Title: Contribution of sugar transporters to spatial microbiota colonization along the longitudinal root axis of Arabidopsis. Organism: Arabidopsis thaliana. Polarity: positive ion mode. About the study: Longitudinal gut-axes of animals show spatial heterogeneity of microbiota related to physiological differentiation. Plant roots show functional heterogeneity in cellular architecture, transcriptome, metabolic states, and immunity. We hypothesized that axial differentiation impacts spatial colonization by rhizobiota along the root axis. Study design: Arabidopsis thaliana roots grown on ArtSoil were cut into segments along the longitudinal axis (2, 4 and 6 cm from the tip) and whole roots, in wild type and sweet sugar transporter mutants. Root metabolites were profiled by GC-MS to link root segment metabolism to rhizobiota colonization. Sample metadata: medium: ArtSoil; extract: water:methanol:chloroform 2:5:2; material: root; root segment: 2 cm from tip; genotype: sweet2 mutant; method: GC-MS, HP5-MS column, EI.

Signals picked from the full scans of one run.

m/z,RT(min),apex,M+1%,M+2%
131.0,20.74,5.4e3,-,-
475.0,20.74,4.0e3,-,-
359.0,20.74,3.2e3,15,-
413.0,20.74,2.8e3,-,-
206.1,20.74,2.8e3,-,-
353.1,20.74,2.6e3,-,-
400.0,20.74,2.4e3,-,-
459.0,20.74,2.3e3,-,-
490.1,20.74,2.2e3,-,-
219.0,20.74,2.2e3,-,-
476.0,20.74,2.1e3,-,-
473.0,20.74,2.0e3,47,-
210.0,20.74,2.0e3,-,-
578.2,20.74,1.8e3,57,-
384.9,20.74,1.6e3,-,-
285.0,20.74,1.6e3,27,-
505.1,20.74,1.3e4,39,16
325.0,20.74,7.8e3,33,-
399.0,20.74,4.7e3,-,-
535.0,20.74,2.3e3,57,-
577.2,20.74,2.2e3,-,-
87.0,20.74,2.2e3,-,-
250.9,20.74,2.1e3,-,-
134.0,20.74,1.7e3,-,-
487.1,20.74,1.6e3,-,-
533.0,20.74,1.6e3,55,-
280.0,20.75,2.9e3,-,-
361.1,20.85,3.8e3,-,-
204.1,20.85,5.9e3,-,-
361.1,20.94,2.8e3,33,23
179.0,20.98,1.8e3,-,-
390.0,20.98,1.6e3,-,-
156.0,20.98,3.1e3,-,-
389.0,20.98,3.0e3,-,-
529.2,20.98,2.9e3,54,21
187.0,20.98,2.5e3,-,-
451.1,20.99,6.4e3,43,30
373.0,20.99,3.2e3,-,-
467.1,20.99,2.1e3,48,26
218.0,20.99,2.7e3,-,-
361.1,21.00,1.6e3,-,-
204.1,21.05,4.6e3,-,-
197.0,21.05,6.0e3,15,8
259.0,21.05,2.0e3,14,-
369.1,21.10,2.3e3,-,-
295.1,21.10,3.6e3,33,-
221.1,21.11,7.5e3,26,21
97.1,21.11,6.2e3,-,-
213.1,21.11,5.5e3,22,-
70.1,21.11,3.6e3,-,-
132.0,21.11,2.7e3,-,-
113.0,21.11,2.7e3,-,-
84.0,21.11,2.6e3,-,-
123.0,21.11,2.4e3,-,-
325.2,21.11,2.0e3,27,-
266.1,21.11,1.9e3,-,-
137.1,21.11,1.8e3,-,-
99.0,21.11,1.8e3,-,-
169.0,21.11,1.7e3,-,-
170.0,21.11,1.6e3,-,-
201.1,21.12,1.1e4,22,-
341.2,21.12,8.1e3,30,-
357.3,21.12,6.4e3,28,15
129.0,21.12,6.3e3,-,-
117.0,21.12,6.1e3,-,-
111.1,21.12,5.7e3,-,-
83.1,21.12,5.7e3,-,-
71.1,21.12,5.4e3,-,-
145.0,21.12,4.9e3,-,-
95.0,21.12,4.4e3,-,-
98.0,21.12,3.9e3,-,-
85.1,21.12,3.9e3,-,-
143.0,21.12,3.6e3,16,-
159.0,21.12,3.5e3,18,-
156.0,21.12,3.3e3,-,-
139.1,21.12,3.3e3,-,-
81.0,21.12,3.1e3,-,-
109.1,21.12,3.0e3,-,-
112.1,21.12,2.8e3,-,-
246.1,21.12,2.8e3,-,-
229.1,21.12,2.5e3,-,-
497.4,21.12,2.4e3,36,16
215.1,21.12,2.2e3,-,-
172.0,21.12,2.2e3,-,-
173.0,21.12,2.2e3,-,-
185.0,21.12,1.9e3,-,-
247.2,21.12,5.4e3,22,-
67.0,21.12,2.6e3,-,-
82.0,21.12,2.6e3,-,-
157.0,21.12,2.6e3,-,-
231.1,21.12,1.6e3,-,-
117.0,21.19,7.5e3,-,-
172.0,21.19,3.4e3,-,-
91.0,21.19,3.0e3,-,-
138.0,21.19,1.9e3,-,-
121.0,21.19,1.7e3,-,-
201.1,21.19,1.3e4,20,11
69.1,21.19,9.2e3,-,-
129.0,21.19,8.4e3,-,-
83.1,21.19,8.0e3,-,-
145.1,21.19,6.1e3,-,-
229.1,21.19,4.4e3,28,-
113.1,21.19,4.4e3,-,-
70.1,21.19,4.2e3,-,-
84.0,21.19,3.7e3,-,-
81.1,21.19,3.6e3,-,-
228.1,21.19,3.5e3,-,-
82.0,21.19,3.2e3,-,-
173.0,21.19,3.1e3,-,-
123.0,21.19,3.0e3,-,-
99.1,21.19,2.9e3,-,-
215.1,21.19,2.9e3,-,-
170.1,21.19,2.6e3,-,-
171.1,21.19,2.3e3,-,-
126.0,21.19,2.0e3,-,-
341.2,21.20,1.1e4,32,-
111.1,21.20,1.0e4,-,-
357.3,21.20,9.3e3,27,-
131.0,21.20,8.5e3,-,-
213.1,21.20,7.8e3,21,-
97.1,21.20,7.6e3,-,-
71.1,21.20,6.8e3,-,-
247.1,21.20,6.2e3,27,-
159.1,21.20,5.8e3,-,-
268.2,21.20,5.7e3,-,-
95.1,21.20,5.2e3,-,-
98.0,21.20,5.2e3,-,-
85.1,21.20,5.1e3,-,-
246.1,21.20,4.8e3,-,-
143.0,21.20,4.8e3,15,-
139.1,21.20,4.5e3,-,-
169.1,21.20,3.9e3,-,-
231.1,21.20,3.2e3,-,-
157.0,21.20,2.8e3,-,-
497.4,21.20,2.4e3,-,-
125.0,21.20,2.0e3,-,-
356.2,21.20,1.8e3,-,-
130.0,21.20,1.8e3,-,-
154.1,21.20,2.9e3,-,-
266.2,21.20,2.6e3,-,-
132.0,21.20,4.7e3,-,-
137.0,21.21,1.8e3,-,-
110.0,21.21,1.7e3,-,-
116.0,21.21,1.6e3,-,-
155.1,21.21,1.6e3,-,-
109.1,21.21,3.3e3,-,-
72.0,21.21,1.8e3,-,-
185.1,21.21,8.5e3,17,12
112.1,21.21,4.7e3,-,-
325.2,21.21,2.9e3,-,-
156.0,21.22,4.3e3,-,-
324.2,21.22,3.6e3,-,-
414.3,21.22,2.8e3,42,-
395.4,21.22,2.8e3,26,-
150.0,21.22,1.7e3,-,-
232.0,21.29,2.0e3,-,-
340.0,21.46,1.8e3,-,-
369.1,21.47,1.5e4,-,-
267.0,21.47,1.4e4,-,-
415.1,21.47,1.1e4,41,26
327.0,21.47,1.0e4,33,27
265.0,21.47,6.9e3,-,-
325.0,21.47,6.3e3,32,-
370.1,21.47,6.1e3,-,-
279.0,21.47,5.3e3,-,-
339.0,21.47,4.6e3,-,-
268.0,21.47,4.3e3,-,-
145.1,21.47,4.0e3,-,-
371.1,21.47,3.7e3,32,18
269.0,21.47,3.4e3,30,-
460.9,21.47,3.3e3,42,26
475.0,21.47,3.1e3,-,-
97.0,21.47,2.9e3,-,-
403.0,21.47,2.9e3,38,-
489.1,21.47,2.6e3,-,-
250.9,21.47,2.3e3,-,-
266.0,21.47,2.3e3,-,-
400.0,21.47,2.1e3,-,-
413.0,21.47,2.0e3,-,-
458.9,21.47,1.6e3,-,-
505.1,21.47,9.8e3,39,18
401.0,21.47,9.1e3,41,-
205.0,21.47,5.3e3,-,-
399.0,21.47,4.4e3,-,-
206.1,21.47,2.6e3,-,-
280.1,21.47,2.5e3,-,-
353.0,21.47,2.0e3,-,-
219.0,21.47,1.8e3,-,-
535.0,21.47,1.8e3,47,-
459.0,21.47,1.8e3,45,-
476.0,21.47,1.7e3,-,-
490.0,21.47,1.7e3,-,-
577.2,21.47,2.5e3,60,-
197.1,21.62,8.6e3,24,14
135.0,21.62,7.3e3,15,-
259.0,21.62,2.8e3,-,-
218.1,21.62,5.1e3,-,-
289.1,21.62,3.7e3,29,-
219.1,21.62,2.2e3,-,-
169.0,21.62,1.7e3,-,-
